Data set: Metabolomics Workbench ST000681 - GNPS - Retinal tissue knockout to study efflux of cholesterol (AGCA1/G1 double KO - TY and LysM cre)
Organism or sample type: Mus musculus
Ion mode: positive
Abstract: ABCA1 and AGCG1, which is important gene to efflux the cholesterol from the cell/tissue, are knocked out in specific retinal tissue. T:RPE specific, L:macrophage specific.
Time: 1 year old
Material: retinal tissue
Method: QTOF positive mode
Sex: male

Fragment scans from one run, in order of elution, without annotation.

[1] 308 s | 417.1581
strong (>30%): 352.359 353.362
medium (5-30%): 149.025 352.236 417.162
weak (<5%): 313.139 353.279

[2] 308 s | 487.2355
strong (>30%): 352.359 353.360 417.160
medium (5-30%): 147.120 313.150 352.227 353.232 353.266 353.385 361.100 487.237
weak (<5%): 59.064 417.261

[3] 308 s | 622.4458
strong (>30%): 119.086 352.356 353.361 417.156
medium (5-30%): 59.063 165.036 189.085 191.107 223.055 252.124 279.113 305.043 335.180 336.183 352.232 361.104 399.327 417.255 471.351 487.231 487.282 487.355 493.171 509.172 509.203 510.188 522.414 539.198 539.442 539.481 539.541 566.250 605.305 605.328 605.414 605.435

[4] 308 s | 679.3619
strong (>30%): 184.074 679.363
medium (5-30%): 59.063 621.310
weak (<5%): 185.076 509.187 565.241 638.336

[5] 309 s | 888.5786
strong (>30%): 678.507 679.362 679.507 710.508 802.538
medium (5-30%): 184.074 621.309 710.424 888.576

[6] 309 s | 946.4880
strong (>30%): 623.504
medium (5-30%): 531.214 679.365 883.525 900.552 946.489
weak (<5%): 859.461 888.586

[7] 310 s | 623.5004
strong (>30%): 149.024 623.500
medium (5-30%): 205.087 491.398

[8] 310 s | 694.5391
strong (>30%): 149.024 623.505
medium (5-30%): 491.382 579.532 623.336
weak (<5%): 623.394

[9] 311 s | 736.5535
strong (>30%): 701.554
medium (5-30%): 184.074 219.174 678.507 702.444 719.460 728.519

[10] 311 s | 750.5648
strong (>30%): 184.073 678.502 701.557 728.530
medium (5-30%): 702.444 736.502 736.539 736.577 750.556
weak (<5%): 219.172 719.479

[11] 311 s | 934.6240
strong (>30%): 852.555
medium (5-30%): 184.074 855.560 876.547 934.635

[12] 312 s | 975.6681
strong (>30%): 852.553 934.640 975.666
medium (5-30%): 855.564 876.556
weak (<5%): 749.429

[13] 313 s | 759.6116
strong (>30%): 664.466 723.539
medium (5-30%): 184.073 540.473 701.557
weak (<5%): 759.610

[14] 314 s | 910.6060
strong (>30%): 723.534 725.540 908.543
medium (5-30%): 724.536 852.551

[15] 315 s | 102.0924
strong (>30%): 60.048 60.084 102.093

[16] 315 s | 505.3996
strong (>30%): 59.062
medium (5-30%): 123.116 149.026 259.170 379.882 380.169 380.453

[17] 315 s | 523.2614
strong (>30%): 159.081 523.259
medium (5-30%): 131.086 159.020 215.083 253.121 505.400
weak (<5%): 107.049 131.050 144.058 145.064

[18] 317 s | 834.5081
strong (>30%): 649.516 693.485 822.501 834.512

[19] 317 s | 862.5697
strong (>30%): 649.518 693.487 834.514
medium (5-30%): 822.501 862.570

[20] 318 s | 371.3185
strong (>30%): 59.063 149.024 235.169 277.219 313.151
medium (5-30%): 129.059 147.069 149.142 165.093 179.114 203.144 205.088 219.166 219.178 277.160 313.221
weak (<5%): 313.289

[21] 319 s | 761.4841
strong (>30%): 711.495
medium (5-30%): 219.174 576.506 653.441 699.434 758.504

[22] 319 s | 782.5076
strong (>30%): 711.494
medium (5-30%): 219.175 576.508 653.443 699.438 758.505 761.513 761.583 782.516

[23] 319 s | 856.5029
strong (>30%): 711.491 838.477 856.501
medium (5-30%): 576.506 649.519 653.440 758.511 761.512 780.542 782.514
weak (<5%): 632.338

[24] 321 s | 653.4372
strong (>30%): 621.347 653.440
medium (5-30%): 119.087 415.179

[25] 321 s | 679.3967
strong (>30%): 621.348 653.443
medium (5-30%): 59.063
weak (<5%): 415.180

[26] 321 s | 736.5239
strong (>30%): 184.074 595.473 701.563 704.525 736.518
medium (5-30%): 621.346 679.373
weak (<5%): 653.442

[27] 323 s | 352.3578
strong (>30%): 149.024 150.027 151.028 352.355
medium (5-30%): 74.097 207.094 281.160
weak (<5%): 122.032 206.086 281.193

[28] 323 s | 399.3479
strong (>30%): 352.357
medium (5-30%): 149.024 150.027 151.029

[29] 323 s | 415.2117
strong (>30%): 352.357
medium (5-30%): 119.086 149.023 150.027 151.028 207.090 281.160 352.234 399.316
weak (<5%): 299.169

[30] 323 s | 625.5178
strong (>30%): 149.024 352.357 447.347 625.518
medium (5-30%): 289.181 307.189 339.289 429.376
weak (<5%): 59.062 167.035 269.226 399.318 415.219 415.281
